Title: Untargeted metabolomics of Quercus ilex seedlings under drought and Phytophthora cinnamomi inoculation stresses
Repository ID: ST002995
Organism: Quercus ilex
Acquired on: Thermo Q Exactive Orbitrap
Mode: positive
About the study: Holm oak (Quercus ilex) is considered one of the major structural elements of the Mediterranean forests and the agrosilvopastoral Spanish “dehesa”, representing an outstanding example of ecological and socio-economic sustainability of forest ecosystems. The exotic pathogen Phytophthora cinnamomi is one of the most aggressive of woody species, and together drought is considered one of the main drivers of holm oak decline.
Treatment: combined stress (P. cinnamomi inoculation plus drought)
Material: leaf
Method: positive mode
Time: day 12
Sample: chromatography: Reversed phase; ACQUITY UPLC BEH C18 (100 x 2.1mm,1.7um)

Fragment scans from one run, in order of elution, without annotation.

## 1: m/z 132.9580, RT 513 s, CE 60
Main peaks, over 25%: [68.9820	86.9926	105.0032	119.0188]
Other peaks, up to 25%: [56.9423	59.9303	70.9978	72.9371	91.0239	101.0082	105.0697	109.0346	118.9672	123.0137]

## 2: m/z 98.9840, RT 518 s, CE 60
Main peaks, over 25%: [98.9841]
Other peaks, up to 25%: [62.9630	80.9735]

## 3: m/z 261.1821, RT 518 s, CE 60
Main peaks, over 25%: [261.1822]
Other peaks, up to 25%: [81.0697	84.9600	95.0855	120.0068	129.8376	154.9417	172.9520	195.7788]

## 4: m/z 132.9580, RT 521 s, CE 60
Main peaks, over 25%: [68.9821	86.9926	105.0032	119.0189]
Other peaks, up to 25%: [56.9423	59.9302	70.9976	72.9370	91.0239	101.0083	104.9631	105.0698	118.9673	123.0137]

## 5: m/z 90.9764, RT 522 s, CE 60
Main peaks, over 25%: [51.9401	59.0494	62.9818	65.0386	87.0045]

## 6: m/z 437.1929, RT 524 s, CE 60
Main peaks, over 25%: [437.1933]
Other peaks, up to 25%: [303.1199]

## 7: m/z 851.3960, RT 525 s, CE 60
Main peaks, over 25%: [437.1933]
Other peaks, up to 25%: [438.1963]

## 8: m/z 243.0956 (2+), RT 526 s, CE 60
Main peaks, over 25%: [56.9649	91.0541	98.9752	107.0854	135.0803	169.0514]
Other peaks, up to 25%: [84.9596	105.0699	110.9752	114.0330	119.0855	123.0382	128.9859	160.0461]

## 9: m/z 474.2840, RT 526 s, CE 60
Main peaks, over 25%: [60.0808]
Other peaks, up to 25%: [61.0842]

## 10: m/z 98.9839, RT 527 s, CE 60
Main peaks, over 25%: [98.9841]
Other peaks, up to 25%: [62.9630	80.9734]

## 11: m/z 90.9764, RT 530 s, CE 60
Main peaks, over 25%: [59.0492	65.0385	72.0600]

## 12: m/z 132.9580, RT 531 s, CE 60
Main peaks, over 25%: [68.9821	86.9926	105.0032	119.0189]
Other peaks, up to 25%: [56.9423	59.9302	72.9370	73.0133	90.9476	91.0239	101.0082	105.0697	118.9673	123.0138]

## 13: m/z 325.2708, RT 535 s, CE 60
Main peaks, over 25%: [325.2710]
Other peaks, up to 25%: [67.0543	69.0698	71.8982	71.9086	79.0542	84.9596	91.0544	238.0129]

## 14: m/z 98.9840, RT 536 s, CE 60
Main peaks, over 25%: [98.9841]
Other peaks, up to 25%: [62.9630	80.9735]

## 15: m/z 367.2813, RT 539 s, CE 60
Main peaks, over 25%: [367.2818]
Other peaks, up to 25%: [59.0492	91.0542	96.9293	235.1358]

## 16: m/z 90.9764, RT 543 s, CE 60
Main peaks, over 25%: [59.0493	65.0386]

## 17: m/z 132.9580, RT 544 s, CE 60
Main peaks, over 25%: [68.9821	86.9926	105.0032	119.0188]
Other peaks, up to 25%: [56.9423	59.9303	70.9977	72.9371	73.0135	91.0239	101.0082	105.0699	118.9672	123.0137]

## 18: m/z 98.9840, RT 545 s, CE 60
Main peaks, over 25%: [98.9841]
Other peaks, up to 25%: [62.9630	80.9735]

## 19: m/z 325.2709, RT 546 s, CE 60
Main peaks, over 25%: [325.2712]
Other peaks, up to 25%: [52.0468	56.9649	69.0700	73.9853	75.0491	81.0701	84.9597	109.1021	119.0169	122.1381	202.1323	255.1882	261.9453]

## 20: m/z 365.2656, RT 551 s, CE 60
Main peaks, over 25%: [365.2662]
Other peaks, up to 25%: [130.8249	153.8974	347.2555]

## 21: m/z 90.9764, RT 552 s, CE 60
Main peaks, over 25%: [50.0077	58.9606	59.0492	62.9817	65.0387	68.8867]

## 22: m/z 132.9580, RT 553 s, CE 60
Main peaks, over 25%: [68.9821	86.9926	105.0032	119.0188]
Other peaks, up to 25%: [56.9423	59.9303	70.9977	72.9371	73.0134	91.0238	101.0083	104.9633	118.9671	123.0137]

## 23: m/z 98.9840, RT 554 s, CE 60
Main peaks, over 25%: [98.9841]
Other peaks, up to 25%: [62.9630	80.9735]

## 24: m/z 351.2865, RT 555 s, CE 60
Main peaks, over 25%: [351.2867]
Other peaks, up to 25%: [56.9648	77.0418	77.9015	79.0539	81.0700	90.0162	91.0540	105.0731	108.0516	133.1019	346.1338]

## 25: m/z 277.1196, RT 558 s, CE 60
Main peaks, over 25%: [57.0700	58.9606	67.0544	81.0699	84.9595	91.0542	235.1707	277.1171]

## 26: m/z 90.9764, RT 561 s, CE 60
Main peaks, over 25%: [59.0491	62.9818	65.0384]

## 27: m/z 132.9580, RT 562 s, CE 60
Main peaks, over 25%: [68.9821	86.9926	105.0032	119.0189]
Other peaks, up to 25%: [56.9423	59.9303	70.9977	72.9369	73.0133	91.0239	96.9881	101.0083	118.9673	123.0137]

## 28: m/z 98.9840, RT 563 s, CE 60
Main peaks, over 25%: [98.9841]
Other peaks, up to 25%: [62.9630	80.9735]

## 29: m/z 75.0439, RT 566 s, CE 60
Main peaks, over 25%: [75.0440]
Other peaks, up to 25%: [53.0741]

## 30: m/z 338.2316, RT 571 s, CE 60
Main peaks, over 25%: [60.0808]
